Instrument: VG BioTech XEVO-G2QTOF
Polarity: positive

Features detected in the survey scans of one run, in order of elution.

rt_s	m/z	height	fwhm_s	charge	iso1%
497	171.994	3.2e2	1	-	-
498	139.987	3.0e2	1	-	-
498	184.988	5.1e2	2	-	-
498	110.519	2.9e2	2	-	-
499	158.003	3.8e2	2	-	-
499	154.987	2.6e2	1	-	-
499	143.959	3.0e2	1	-	-
500	182.986	6.5e2	8	1	13
500	112.518	3.5e2	1	-	-
500	199.989	3.5e2	2	-	-
500	169.977	3.1e2	2	-	-
500	113.017	4.4e2	1	-	-
501	110.519	3.4e2	1	-	-
501	139.988	4.8e2	3	-	-
501	113.964	3.8e2	3	-	-
501	171.992	2.7e2	2	-	-
501	199.986	3.1e2	1	-	-
502	113.013	3.0e2	2	-	-
502	110.521	4.4e2	3	-	-
503	109.022	3.0e2	2	-	-
503	171.993	2.9e2	1	-	-
503	199.988	2.9e2	2	-	-
503	113.016	3.6e2	1	-	-
504	154.990	4.3e2	4	-	-
504	182.980	3.2e2	1	-	-
504	171.150	3.2e2	1	-	-
504	139.987	3.1e2	2	-	-
504	158.003	4.5e2	1	-	-
505	159.965	3.0e2	2	-	-
505	109.020	2.6e2	1	-	-
505	186.981	3.0e2	1	-	-
505	128.953	3.8e2	0	-	-
505	139.990	2.8e2	2	-	-
505	182.962	3.0e2	1	-	-
506	113.961	3.2e2	1	-	-
506	199.985	3.5e2	1	-	-
506	109.521	2.6e2	1	-	-
506	199.988	3.2e2	3	-	-
506	182.982	4.1e2	1	-	-
507	186.984	2.7e2	2	-	-
